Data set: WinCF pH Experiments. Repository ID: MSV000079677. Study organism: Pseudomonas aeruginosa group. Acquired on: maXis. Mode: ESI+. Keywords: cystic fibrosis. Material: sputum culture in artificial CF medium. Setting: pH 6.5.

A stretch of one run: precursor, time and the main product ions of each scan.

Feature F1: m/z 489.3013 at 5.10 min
msms:
  145.1012: 9
  156.1312: 11
  182.0246: 12
  198.9088: 9
  221.0759: 9
  225.0571: 10
  241.1769: 11
  242.2400: 10
  250.7379: 9
  277.2162: 9
  282.0494: 13
  282.0794: 14
  296.9948: 9
  302.1936: 10
  333.1281: 10
  337.2588: 9
  373.7754: 9
  379.1209: 11
  413.2692: 63
  414.2775: 18
  415.2576: 11
  431.2842: 15
  468.2352: 9
  470.2858: 33
  471.3016: 18
  471.3632: 9
  472.3020: 9
  489.2968: 100

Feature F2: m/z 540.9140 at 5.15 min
msms:
  121.0316: 6
  152.9991: 25
  180.1709: 5
  182.0709: 6
  200.9548: 16
  202.9520: 17
  209.0578: 8
  210.0667: 34
  211.0704: 9
  262.9674: 6
  274.0266: 7
  300.1096: 8
  352.9467: 68
  353.9517: 21
  354.9461: 93
  355.9465: 14
  356.9373: 10
  379.0330: 100
  380.0370: 20
  381.0313: 90
  382.0328: 28
  442.9249: 8
  444.9231: 23
  446.9237: 6
  459.9401: 6
  469.7766: 5
  538.9166: 24
  540.9163: 51

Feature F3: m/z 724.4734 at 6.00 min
msms:
  72.9367: 13
  119.0810: 23
  142.9422: 9
  208.1275: 10
  280.1464: 11
  314.6665: 9
  337.1529: 9
  337.2150: 9
  339.2561: 10
  372.8536: 8
  379.2216: 8
  386.9561: 8
  398.8752: 10
  437.1917: 100
  438.1997: 26
  440.2764: 9
  468.2740: 8
  501.0958: 10
  506.9240: 9
  510.7893: 9
  536.1334: 11
  580.5590: 8
  591.0908: 10
  604.7930: 14
  605.1744: 8
  608.9603: 10
  627.1060: 10
  721.4406: 8

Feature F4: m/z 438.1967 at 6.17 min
msms:
  86.0904: 9
  109.0601: 12
  124.0826: 8
  145.0986: 7
  147.1121: 8
  152.0105: 10
  153.0342: 7
  176.0242: 8
  216.9483: 11
  220.1072: 8
  225.0210: 8
  237.1188: 9
  240.9636: 7
  251.1532: 8
  253.0912: 7
  273.1829: 8
  276.1842: 10
  277.2754: 8
  281.2984: 8
  288.1239: 11
  303.1241: 18
  304.1346: 9
  321.8327: 10
  353.0076: 7
  379.1552: 8
  419.1141: 7
  436.2890: 8
  438.1980: 100

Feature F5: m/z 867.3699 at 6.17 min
msms:
  137.0831: 2
  140.0667: 2
  311.2597: 8
  415.2110: 5
  437.1938: 10
  444.0209: 2
  452.2872: 2
  453.1671: 100
  454.1720: 31
  454.2638: 2
  455.1701: 5
  456.1625: 3
  517.2422: 2
  603.5170: 2
  644.1896: 3

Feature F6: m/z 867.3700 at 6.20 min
msms:
  105.1087: 9
  117.0634: 9
  155.0103: 9
  167.0764: 11
  219.1322: 8
  245.1100: 11
  253.1387: 7
  311.2563: 19
  338.2777: 7
  387.4603: 9
  435.5296: 10
  437.1907: 16
  437.2613: 7
  438.1966: 12
  441.2315: 7
  450.1111: 7
  453.1645: 100
  453.2831: 12
  454.1687: 45
  455.1663: 28
  456.1664: 13
  457.2071: 8
  458.8408: 8
  602.8678: 10
  625.7023: 9
  631.0590: 8
  700.3514: 8
  808.9661: 9

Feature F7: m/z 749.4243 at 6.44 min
msms:
  119.0807: 12
  204.0838: 14
  224.0384: 13
  224.9021: 10
  282.2765: 11
  327.2729: 10
  332.1311: 12
  335.2157: 29
  337.1051: 22
  337.2289: 23
  337.2704: 42
  339.1122: 10
  339.2638: 15
  341.2993: 10
  343.1286: 13
  349.0640: 12
  362.2669: 14
  395.2982: 11
  437.1897: 100
  438.1955: 30
  453.1533: 11
  537.1602: 11
  542.3233: 12
  559.0836: 11
  606.5640: 10
  666.8786: 11
  734.5970: 12
  746.2045: 11

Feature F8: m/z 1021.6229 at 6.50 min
msms:
  184.0717: 44
  202.0330: 10
  310.1693: 7
  361.2752: 13
  362.2770: 11
  385.2624: 11
  396.4532: 7
  455.1698: 8
  484.2507: 8
  491.8920: 9
  496.3393: 10
  502.2926: 17
  502.3382: 7
  503.2921: 9
  518.3191: 10
  520.3406: 100
  521.3443: 34
  522.3741: 15
  523.3589: 13
  523.8192: 7
  524.2739: 21
  525.2651: 12
  542.3267: 9
  543.3239: 9
  544.3339: 17
  545.3257: 8
  583.3212: 7
  656.2441: 8

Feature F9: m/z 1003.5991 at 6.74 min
msms:
  81.9312: 7
  156.9145: 7
  184.0693: 13
  203.0655: 7
  208.0042: 8
  308.2850: 7
  310.2672: 7
  339.2877: 100
  340.2932: 29
  344.1456: 7
  346.3211: 7
  402.0494: 7
  462.2917: 7
  465.9582: 8
  473.0867: 7
  480.3073: 58
  480.3801: 7
  481.2456: 7
  481.3064: 20
  521.3333: 7
  522.3635: 19
  523.3578: 12
  524.2992: 12
  546.2824: 10
  568.2722: 10
  612.2513: 7
  641.1920: 7
  690.2047: 7

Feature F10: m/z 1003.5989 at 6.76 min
msms:
  184.0728: 22
  274.0974: 13
  339.2869: 100
  340.2909: 59
  433.3217: 15
  462.3019: 11
  476.2705: 30
  478.2719: 17
  480.3083: 80
  480.3695: 15
  480.9491: 12
  481.3093: 36
  482.2986: 16
  482.3713: 14
  498.2584: 18
  503.2933: 14
  518.3212: 16
  519.3373: 13
  522.3521: 42
  523.3626: 16
  524.2733: 22
  524.3568: 21
  528.3101: 11
  544.3295: 11
  546.2838: 22
  547.2878: 16
  598.1433: 11
  704.1682: 12

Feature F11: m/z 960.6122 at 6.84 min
msms:
  142.0285: 3
  164.9786: 3
  167.2177: 3
  184.0746: 4
  198.0543: 8
  216.0701: 5
  264.0382: 3
  265.2573: 7
  297.0011: 3
  317.0966: 3
  339.2883: 100
  340.2938: 28
  340.3573: 3
  341.2953: 9
  376.2577: 4
  462.2996: 7
  463.2904: 4
  480.3076: 58
  480.3980: 5
  481.3108: 23
  482.3096: 3
  522.3495: 5
  523.3519: 5
  524.2697: 8
  525.2522: 4
  544.3427: 5
  545.3378: 4
  949.6057: 3

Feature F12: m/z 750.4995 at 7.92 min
msms:
  85.1031: 15
  95.0872: 16
  104.1028: 12
  131.0331: 12
  138.0582: 12
  168.0625: 12
  184.0733: 100
  205.1106: 12
  209.0812: 11
  253.0713: 12
  292.2425: 21
  323.2047: 12
  351.0061: 14
  363.1838: 12
  373.2767: 11
  376.8917: 12
  387.2776: 12
  395.2358: 15
  395.2754: 12
  421.2793: 12
  440.1772: 12
  451.3061: 12
  463.1914: 12
  502.2500: 12
  591.2128: 12
  603.5190: 12
  606.5573: 19
  607.6134: 12

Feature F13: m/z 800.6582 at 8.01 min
msms:
  88.9827: 5
  167.0332: 4
  184.0730: 100
  184.1060: 7
  185.0762: 6
  252.2675: 6
  264.2697: 31
  265.2689: 5
  265.3165: 4
  288.1552: 4
  333.2485: 4
  345.2313: 4
  350.2392: 4
  356.3604: 4
  417.2984: 4
  422.1977: 4
  590.5867: 7
  602.5911: 11
  603.5957: 4
  604.5920: 5
  605.6176: 5
  620.6037: 4
  621.6010: 5
  659.5996: 6
  677.4861: 5
  761.7783: 5
  769.5834: 5
  782.6710: 4

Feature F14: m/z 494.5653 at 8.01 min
msms:
  99.1135: 17
  120.0637: 13
  123.1171: 16
  134.0838: 14
  140.0695: 29
  147.0161: 17
  157.0045: 16
  157.0867: 18
  170.9923: 17
  175.1529: 19
  223.2035: 16
  225.1679: 20
  234.1871: 15
  237.1257: 16
  256.2770: 14
  279.1829: 18
  306.2124: 14
  343.2324: 17
  361.0805: 14
  361.2505: 17
  394.3194: 14
  405.2612: 13
  413.3243: 17
  437.3226: 14
  459.3148: 16
  477.3343: 14
  492.5631: 14
  494.5602: 100

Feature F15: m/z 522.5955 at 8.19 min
msms:
  82.0643: 14
  84.0790: 16
  95.0842: 11
  118.0894: 18
  127.1436: 12
  133.0977: 11
  140.0632: 12
  155.0128: 11
  155.0796: 18
  182.1102: 11
  184.0737: 23
  195.0002: 11
  239.0881: 11
  242.2830: 12
  245.1940: 12
  256.2507: 11
  263.2540: 11
  268.1922: 13
  270.3192: 13
  275.1908: 12
  305.2452: 19
  325.2008: 13
  383.2778: 11
  441.6951: 13
  475.3415: 12
  482.5193: 13
  508.3611: 14
  522.5968: 100

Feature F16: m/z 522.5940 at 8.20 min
msms:
  89.0576: 9
  107.0857: 11
  110.1028: 7
  117.0722: 9
  140.0622: 9
  148.0493: 8
  151.1443: 7
  171.1090: 9
  181.1139: 8
  188.0190: 7
  195.0505: 7
  212.1010: 8
  223.2029: 7
  232.1046: 9
  239.0546: 9
  258.0585: 8
  267.0999: 9
  269.0951: 7
  270.3271: 8
  277.1898: 7
  333.2080: 7
  334.3447: 8
  364.2939: 7
  374.0599: 8
  461.2887: 8
  474.3242: 9
  520.5667: 8
  522.5924: 100

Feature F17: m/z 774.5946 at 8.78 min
msms:
  89.0557: 24
  133.0843: 9
  138.1023: 11
  141.1276: 10
  177.1098: 20
  184.0726: 100
  186.0752: 9
  195.0089: 13
  210.1082: 9
  224.1099: 10
  295.1069: 13
  299.2875: 11
  333.1355: 11
  338.1685: 14
  351.2699: 10
  377.1767: 10
  385.3118: 11
  401.2927: 12
  431.3849: 10
  463.2205: 12
  494.5567: 13
  495.5911: 11
  510.5648: 10
  560.3629: 11
  601.5320: 9
  633.5909: 13
  634.6053: 16
  659.2966: 21

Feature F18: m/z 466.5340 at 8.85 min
msms:
  95.0843: 7
  111.0832: 11
  131.0966: 7
  135.1168: 8
  140.0659: 8
  149.1300: 8
  151.0051: 8
  155.0848: 7
  161.1384: 7
  184.0848: 8
  187.1179: 7
  192.1216: 7
  207.1737: 8
  209.1124: 10
  227.1735: 8
  242.2834: 8
  250.1497: 7
  264.1906: 10
  284.3007: 8
  301.1441: 7
  315.2769: 8
  346.2066: 7
  347.3578: 10
  369.3308: 8
  407.3241: 8
  413.3641: 8
  450.2820: 7
  466.5292: 100

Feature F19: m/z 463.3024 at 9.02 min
msms:
  80.0562: 57
  105.0690: 42
  110.0672: 41
  120.0503: 48
  120.0917: 66
  121.0621: 43
  123.1134: 39
  133.0680: 41
  143.1013: 36
  145.0675: 37
  149.1031: 45
  175.1156: 36
  181.1565: 53
  183.1176: 48
  186.0885: 36
  187.1067: 36
  191.1416: 40
  199.0516: 43
  242.3016: 52
  247.1683: 52
  250.1468: 44
  263.1895: 45
  331.2944: 36
  349.0265: 41
  417.3394: 54
  421.3228: 43
  447.9292: 38
  463.3023: 100

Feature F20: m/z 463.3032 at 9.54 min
msms:
  84.0828: 28
  95.0863: 30
  101.0723: 26
  109.0998: 27
  133.1026: 39
  135.0822: 24
  135.1215: 39
  137.0625: 32
  141.0564: 30
  147.1100: 27
  183.0507: 30
  184.0708: 58
  201.1610: 27
  211.2075: 35
  213.1632: 27
  242.2801: 55
  269.1866: 27
  270.3129: 30
  275.0166: 27
  277.1039: 28
  291.2032: 26
  298.2570: 24
  317.2496: 27
  351.1790: 63
  447.4085: 28
  461.1481: 26
  461.3872: 27
  463.3038: 100

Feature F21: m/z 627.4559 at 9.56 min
msms:
  91.0554: 16
  97.1012: 14
  182.0891: 14
  201.0897: 16
  207.0966: 14
  215.1110: 16
  222.1206: 14
  223.0676: 15
  225.0364: 22
  230.1434: 15
  234.1512: 39
  244.1777: 18
  248.1298: 21
  251.0960: 40
  262.1451: 15
  266.1353: 38
  267.1455: 15
  268.3132: 15
  275.1550: 21
  281.1484: 14
  299.0595: 26
  305.1729: 16
  306.1425: 15
  308.1497: 100
  355.0734: 26
  356.1301: 15
  396.2753: 14
  546.4655: 14

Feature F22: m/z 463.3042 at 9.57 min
msms:
  100.0695: 29
  113.0592: 22
  120.9976: 25
  125.0833: 23
  126.0590: 26
  141.0563: 24
  142.0737: 25
  161.1334: 23
  163.1406: 27
  177.1339: 24
  178.0956: 22
  181.0474: 21
  220.2078: 21
  223.2091: 26
  242.2493: 31
  242.2810: 57
  252.1816: 29
  264.2713: 22
  326.3099: 23
  326.3494: 21
  397.3323: 24
  403.3620: 23
  417.3343: 23
  419.3509: 24
  434.0215: 25
  461.3229: 27
  461.3656: 21
  463.3019: 100

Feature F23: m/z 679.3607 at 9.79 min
msms:
  149.0232: 22
  213.1962: 14
  215.1380: 17
  223.0529: 19
  271.2044: 14
  279.1139: 20
  286.3112: 13
  327.3152: 13
  335.1722: 36
  336.2159: 15
  351.1795: 14
  391.2819: 19
  405.1234: 14
  433.1528: 17
  453.1176: 24
  454.1284: 14
  494.5683: 21
  509.1835: 100
  510.1817: 16
  565.2482: 64
  566.2518: 19
  617.3903: 17
  618.4135: 14
  621.3078: 60
  622.3204: 46
  643.2832: 45
  663.6213: 15
  677.4191: 23

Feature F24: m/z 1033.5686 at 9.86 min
msms:
  211.2537: 5
  280.1626: 6
  335.1693: 7
  413.2666: 76
  414.2702: 28
  414.3224: 7
  415.2697: 13
  487.4758: 5
  494.5664: 8
  509.1786: 6
  560.3986: 6
  561.3753: 5
  565.2461: 12
  566.2606: 7
  576.3665: 7
  577.3659: 5
  621.3109: 58
  622.3174: 45
  623.3203: 10
  641.4571: 6
  643.2930: 100
  643.5199: 8
  643.5368: 6
  644.2950: 30
  644.3965: 9
  645.3040: 12
  661.3171: 5
  667.3689: 5

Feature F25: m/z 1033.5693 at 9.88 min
msms:
  279.1577: 3
  301.1429: 2
  391.2906: 2
  401.3450: 2
  411.3365: 3
  413.1990: 2
  413.2673: 92
  414.2698: 38
  415.2723: 4
  483.3158: 2
  489.2994: 2
  510.1839: 2
  560.4024: 2
  565.2486: 6
  566.2489: 2
  621.3089: 45
  621.4172: 4
  622.3138: 27
  623.3198: 11
  640.3334: 5
  641.4474: 5
  642.4632: 3
  643.2934: 100
  644.2964: 29
  644.3555: 4
  644.3993: 4
  645.2954: 7
  685.3109: 3

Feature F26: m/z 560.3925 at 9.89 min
msms:
  111.0897: 17
  118.0850: 18
  124.0873: 16
  133.0867: 15
  151.0737: 21
  163.1129: 13
  167.0890: 15
  179.0697: 18
  198.0522: 14
  198.0830: 14
  216.1007: 24
  236.1280: 22
  252.1252: 13
  254.1353: 13
  255.1326: 13
  258.1420: 15
  274.1078: 14
  305.1489: 13
  308.9142: 19
  388.2644: 13
  430.2040: 13
  448.2636: 27
  449.2628: 14
  455.3486: 13
  500.3681: 42
  501.3760: 17
  558.4343: 23
  560.3905: 100

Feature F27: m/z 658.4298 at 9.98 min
msms:
  75.0624: 4
  207.0911: 4
  220.1413: 7
  228.1509: 10
  229.1413: 4
  246.1502: 16
  247.1386: 7
  274.1361: 7
  275.1485: 5
  286.3077: 16
  287.1641: 6
  287.3088: 7
  292.1541: 26
  293.1573: 18
  310.1641: 9
  321.2407: 5
  325.0980: 4
  374.1654: 6
  391.2831: 9
  392.2939: 5
  410.4964: 5
  426.2760: 5
  427.2654: 6
  486.2830: 12
  547.3112: 5
  598.4055: 13
  599.4142: 11
  658.4307: 100

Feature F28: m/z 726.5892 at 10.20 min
msms:
  109.1019: 25
  111.1147: 24
  167.1487: 21
  177.1155: 25
  179.1041: 21
  181.0475: 35
  195.1422: 21
  209.0842: 38
  229.1403: 24
  235.0609: 24
  253.0683: 100
  301.2719: 23
  309.1370: 50
  327.1418: 25
  337.2722: 30
  338.2929: 32
  341.2719: 27
  355.1854: 21
  379.2218: 25
  439.2696: 29
  462.8529: 27
  490.3944: 22
  542.4858: 26
  551.2529: 22
  587.5238: 34
  628.5443: 21
  723.6603: 43
  724.6646: 29

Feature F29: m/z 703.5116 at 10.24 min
msms:
  165.0758: 4
  167.0662: 3
  172.8685: 3
  181.0491: 7
  182.0531: 3
  183.0531: 3
  184.0727: 100
  185.0771: 6
  201.1297: 3
  209.0801: 4
  223.0629: 4
  225.0491: 3
  253.0703: 4
  254.0779: 4
  256.0822: 3
  281.0499: 5
  299.0621: 3
  355.0692: 12
  356.0703: 3
  357.0761: 4
  361.0267: 3
  371.1071: 5
  429.0860: 3
  494.5644: 4
  523.6045: 4
  591.3907: 12
  592.4002: 3
  703.5102: 54

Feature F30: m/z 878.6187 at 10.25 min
msms:
  124.0836: 23
  184.0738: 29
  254.2439: 20
  264.2669: 62
  265.2689: 27
  330.1775: 18
  445.2242: 18
  466.4924: 21
  494.5624: 19
  495.5617: 20
  506.4905: 25
  518.4902: 83
  519.4968: 32
  520.5096: 29
  521.4984: 18
  522.5878: 20
  536.5037: 100
  537.5070: 60
  576.5032: 41
  577.5179: 47
  578.5204: 19
  579.5299: 23
  603.5335: 40
  698.5637: 40
  700.5616: 19
  814.5734: 18
  860.6087: 24
  861.6164: 17

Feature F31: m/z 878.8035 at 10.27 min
msms:
  184.1122: 16
  264.3244: 40
  282.3407: 13
  283.3315: 13
  284.0619: 11
  314.3391: 14
  374.2374: 20
  448.3270: 20
  467.7950: 11
  502.2554: 11
  506.6072: 25
  518.5984: 56
  519.6019: 44
  522.6237: 13
  522.7082: 23
  523.7114: 15
  532.3664: 17
  536.6135: 100
  537.6254: 21
  537.7744: 12
  538.6191: 25
  575.6172: 15
  577.6353: 39
  578.6451: 17
  579.6435: 15
  603.6642: 15
  698.7075: 38
  860.7915: 27

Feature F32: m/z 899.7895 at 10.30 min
msms:
  95.1022: 13
  155.1865: 11
  184.1179: 13
  218.1493: 12
  219.2196: 29
  222.1758: 12
  230.1927: 16
  237.2208: 13
  253.0559: 12
  253.1255: 13
  261.2424: 11
  284.0604: 14
  312.1770: 13
  369.1902: 12
  395.3968: 12
  407.2661: 13
  471.3410: 13
  494.6693: 70
  494.7269: 12
  495.6719: 21
  522.7034: 18
  533.5145: 12
  601.6535: 12
  614.6348: 12
  657.5125: 13
  750.0258: 13
  897.9307: 20
  899.7912: 100

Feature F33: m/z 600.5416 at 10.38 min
msms:
  54.9106: 3
  93.0861: 4
  117.0864: 3
  133.0830: 8
  134.0865: 3
  151.0979: 6
  161.0844: 5
  179.0997: 11
  193.1758: 3
  195.1009: 4
  197.1108: 12
  198.1183: 3
  199.1227: 5
  207.0980: 26
  208.1034: 6
  225.1111: 100
  225.1468: 8
  226.1163: 19
  249.1141: 3
  253.1918: 4
  263.1725: 3
  264.1642: 5
  281.1841: 14
  299.1958: 8
  376.2448: 3
  394.4642: 3
  411.3331: 4
  553.5852: 3

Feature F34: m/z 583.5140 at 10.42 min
msms:
  86.1079: 11
  101.0842: 12
  124.1022: 11
  137.0863: 12
  151.1018: 13
  157.0639: 10
  161.0850: 17
  165.0841: 12
  179.0981: 39
  180.1058: 11
  189.0851: 13
  193.0827: 16
  197.1099: 15
  207.0975: 56
  211.0924: 21
  225.1117: 100
  226.1133: 33
  257.2344: 14
  264.3105: 33
  265.2608: 18
  281.1806: 14
  298.3626: 11
  307.2595: 10
  307.3606: 12
  309.2874: 11
  368.4001: 11
  404.4084: 10
  537.6644: 15

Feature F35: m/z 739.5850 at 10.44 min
msms:
  85.0995: 6
  127.1508: 6
  137.1373: 7
  164.0030: 18
  181.0486: 15
  184.0731: 100
  185.0753: 31
  186.0722: 10
  191.0716: 6
  235.0585: 7
  253.0700: 30
  270.1763: 6
  327.2055: 6
  341.3094: 6
  411.3550: 7
  436.2369: 7
  455.4987: 8
  485.2543: 9
  575.5080: 8
  601.5201: 17
  602.5263: 7
  603.5385: 9
  680.4957: 8
  699.2075: 37
  700.2128: 19
  701.2130: 28
  735.5691: 17
  737.6296: 7

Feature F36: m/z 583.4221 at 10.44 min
msms:
  101.0706: 8
  151.0725: 12
  161.0586: 14
  163.0827: 8
  163.1131: 8
  164.1124: 9
  175.1242: 9
  179.0708: 40
  180.0711: 12
  183.0658: 8
  189.0598: 10
  207.0677: 37
  208.0687: 13
  211.0612: 17
  225.0762: 100
  237.1382: 9
  240.2647: 9
  252.2692: 22
  264.2674: 41
  282.2809: 12
  282.3137: 13
  283.2868: 10
  283.3143: 10
  296.2910: 11
  299.1484: 13
  544.5400: 9
  564.5524: 8
  581.4307: 8

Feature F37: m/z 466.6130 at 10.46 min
msms:
  85.1118: 53
  97.0939: 46
  97.1214: 40
  102.0892: 38
  106.0805: 41
  121.1251: 46
  124.1079: 47
  128.0972: 46
  189.1919: 45
  191.2070: 39
  203.1734: 50
  205.2216: 41
  237.1867: 40
  242.2870: 39
  254.3211: 48
  270.2908: 46
  282.3474: 48
  287.0030: 42
  326.3573: 100
  332.9194: 40
  369.4387: 46
  381.4062: 39
  386.8531: 45
  423.4291: 50
  438.7500: 40
  452.0706: 50
  464.5050: 77
  464.5487: 54

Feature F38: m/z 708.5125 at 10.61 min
msms:
  117.0595: 14
  124.0820: 13
  133.0886: 14
  184.0731: 86
  185.0748: 23
  215.1346: 16
  336.1470: 16
  433.3600: 13
  495.2645: 33
  496.2646: 27
  510.5613: 14
  551.3302: 100
  552.3355: 22
  565.5468: 16
  607.3911: 79
  608.3965: 62
  609.3911: 24
  663.4533: 74
  664.4637: 37
  664.5566: 14
  665.4688: 19
  704.5156: 14
  704.8007: 14
  705.4707: 14
  705.5276: 27
  705.7914: 14
  706.4677: 27
  708.5111: 20

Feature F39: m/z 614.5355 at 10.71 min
msms:
  132.1181: 5
  133.1071: 6
  151.1653: 5
  157.1457: 4
  174.1577: 5
  175.1508: 5
  194.9668: 6
  203.1508: 5
  205.1694: 5
  223.1323: 5
  239.1272: 6
  240.1352: 4
  241.1402: 6
  251.1326: 4
  277.1656: 5
  278.1721: 5
  279.2389: 5
  281.1522: 9
  372.2310: 5
  389.3897: 6
  390.2500: 6
  499.5237: 5
  502.3945: 32
  503.3994: 10
  503.4814: 6
  510.0465: 5
  566.5797: 5
  614.5331: 100

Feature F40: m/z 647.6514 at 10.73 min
msms:
  101.0999: 6
  131.1102: 11
  148.1319: 6
  181.9823: 6
  191.1219: 5
  195.1253: 5
  204.2032: 6
  209.1432: 9
  251.2667: 6
  255.1611: 6
  262.2247: 5
  272.1786: 7
  339.3793: 6
  349.2883: 6
  351.4355: 6
  356.3124: 6
  372.3753: 7
  378.4384: 6
  482.6882: 6
  493.7184: 5
  523.4413: 5
  535.4943: 15
  536.5029: 15
  583.7291: 5
  599.6734: 6
  645.7535: 7
  645.8311: 6
  647.6521: 100

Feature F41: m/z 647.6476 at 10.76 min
msms:
  88.1026: 6
  110.0950: 9
  114.1304: 7
  121.1333: 6
  134.8997: 6
  169.1803: 7
  175.1829: 5
  207.1288: 5
  245.2917: 7
  254.3128: 5
  273.2379: 6
  273.2708: 7
  291.1975: 5
  321.2927: 8
  419.3987: 5
  423.3241: 7
  424.3415: 6
  464.4166: 6
  535.4914: 17
  536.4911: 10
  556.6215: 7
  581.6390: 6
  631.8239: 5
  643.7584: 6
  644.3185: 6
  644.8138: 6
  644.8737: 6
  647.6483: 100

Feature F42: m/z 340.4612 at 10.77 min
msms:
  89.1055: 81
  96.1068: 87
  100.1042: 80
  102.1203: 69
  106.0931: 87
  107.1216: 87
  114.1280: 75
  116.1412: 79
  117.1403: 63
  128.1239: 68
  131.1208: 59
  133.1249: 69
  149.1417: 97
  158.2055: 52
  162.1382: 80
  163.1677: 65
  170.1978: 64
  186.1945: 55
  195.1768: 100
  199.1605: 47
  212.1747: 68
  219.9980: 60
  247.2475: 75
  255.2390: 53
  267.1882: 51
  274.1847: 43
  321.3364: 69
  338.6670: 41

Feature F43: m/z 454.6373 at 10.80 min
msms:
  83.1087: 22
  95.1173: 27
  97.1270: 20
  105.0962: 15
  109.1311: 19
  123.1215: 25
  129.0212: 22
  137.1720: 18
  153.1355: 18
  153.8375: 15
  179.1600: 19
  184.1790: 21
  221.2620: 16
  227.1802: 19
  267.1883: 19
  287.3224: 21
  305.3393: 18
  331.2336: 25
  335.1348: 20
  356.7233: 17
  409.4660: 19
  413.4302: 15
  419.5121: 17
  435.4604: 18
  436.4276: 20
  452.6543: 100

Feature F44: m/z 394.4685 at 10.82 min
msms:
  77.0571: 1
  92.0920: 1
  96.0799: 2
  96.1149: 1
  97.0626: 1
  103.0783: 1
  106.1017: 2
  117.1041: 1
  121.1423: 2
  125.1443: 2
  132.1203: 1
  134.1369: 41
  135.1407: 7
  149.0697: 1
  178.9584: 2
  224.2865: 1
  281.3170: 2
  282.3037: 1
  301.7863: 1
  308.2584: 2
  313.2773: 1
  322.3520: 3
  323.3613: 8
  324.3600: 2
  325.9550: 1
  334.2956: 1
  347.3653: 1
  394.4687: 100

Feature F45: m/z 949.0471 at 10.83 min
msms:
  164.8130: 6
  166.1522: 9
  170.1284: 6
  283.1529: 6
  284.0903: 6
  285.2151: 6
  286.2216: 6
  286.3030: 7
  288.2811: 7
  288.3385: 6
  289.2664: 10
  290.1678: 5
  309.3799: 5
  418.3048: 6
  522.7582: 9
  541.4751: 6
  551.4961: 9
  552.4977: 8
  607.5787: 45
  608.5897: 15
  609.5821: 6
  663.6592: 100
  663.7371: 8
  664.6619: 42
  665.6612: 15
  685.6535: 8
  783.8174: 5
  949.0528: 6

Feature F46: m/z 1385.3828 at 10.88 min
msms:
  316.1439: 2
  482.7163: 2
  519.6508: 2
  521.6799: 2
  536.6644: 5
  537.6694: 4
  551.5667: 2
  575.3648: 2
  643.5360: 2
  663.6556: 7
  664.6467: 3
  698.7728: 8
  699.7709: 8
  699.8630: 2
  700.7818: 5
  716.7906: 3
  717.7422: 2
  718.7670: 4
  719.6898: 4
  720.7214: 3
  721.7274: 100
  721.8133: 4
  722.6134: 2
  722.7313: 43
  723.7341: 16
  724.7437: 5

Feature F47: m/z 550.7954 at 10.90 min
msms:
  81.0946: 5
  125.1305: 7
  157.1519: 6
  165.1852: 7
  170.1432: 7
  186.1945: 6
  208.7682: 6
  289.2124: 6
  324.3834: 5
  338.3304: 5
  341.3136: 7
  385.2657: 6
  464.5012: 5
  464.6541: 9
  470.8817: 8
  487.5324: 5
  489.5758: 6
  492.7007: 8
  494.7154: 6
  500.4972: 6
  509.7015: 5
  510.3076: 6
  510.7159: 5
  520.8030: 7
  532.7026: 7
  534.6808: 5
  534.7257: 12
  550.7955: 100

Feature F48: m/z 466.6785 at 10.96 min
msms:
  95.8793: 5
  118.1197: 4
  127.1249: 5
  159.1628: 7
  162.1388: 5
  163.2013: 5
  166.1480: 4
  179.1553: 5
  185.1901: 6
  211.9496: 5
  250.2743: 4
  269.1915: 6
  278.9932: 6
  301.7587: 7
  333.3802: 5
  347.2357: 5
  381.4330: 6
  420.4138: 4
  422.4749: 6
  423.4849: 7
  425.3936: 5
  461.2950: 5
  464.5625: 4
  464.6617: 11
  466.6791: 100

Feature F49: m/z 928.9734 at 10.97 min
msms:
  184.1280: 15
  262.1958: 11
  263.2374: 8
  265.2183: 11
  277.1947: 8
  305.2041: 7
  323.2116: 100
  324.2155: 11
  362.3282: 8
  365.2422: 7
  406.3185: 7
  423.3363: 7
  435.3764: 8
  436.3861: 7
  437.3497: 7
  453.3904: 13
  454.3881: 9
  507.5580: 7
  522.7632: 11
  523.7599: 8
  565.5540: 10
  664.6675: 7
  677.7133: 8
  686.6459: 8
  925.9536: 7
  926.0013: 7
  926.9492: 10
  928.9718: 25

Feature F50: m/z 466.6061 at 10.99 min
msms:
  85.1127: 37
  94.0877: 47
  97.1141: 53
  99.1167: 28
  101.0850: 100
  102.0877: 37
  109.1144: 36
  124.1061: 28
  135.1376: 31
  149.1602: 31
  165.1115: 36
  181.1605: 37
  182.2163: 56
  186.1065: 35
  192.2172: 39
  253.2570: 30
  254.2862: 46
  257.1760: 42
  268.3380: 38
  299.2098: 29
  312.3669: 35
  385.3631: 39
  387.1643: 29
  398.2657: 29
  418.3534: 32
  421.4044: 30
  425.5199: 37
  440.4567: 29

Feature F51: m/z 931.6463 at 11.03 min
msms:
  184.0711: 26
  213.1095: 21
  271.9819: 19
  272.1513: 21
  277.1134: 20
  281.1500: 21
  305.1099: 23
  315.8486: 18
  323.1094: 46
  324.1198: 19
  326.1265: 17
  337.1819: 18
  357.0717: 18
  365.1226: 20
  435.2487: 21
  469.3366: 17
  482.5239: 29
  494.5591: 27
  495.5689: 27
  522.5955: 50
  523.6024: 30
  760.5870: 18
  761.5973: 17
  850.6859: 19
  928.6828: 71
  929.6891: 47
  929.7922: 19
  931.6589: 100
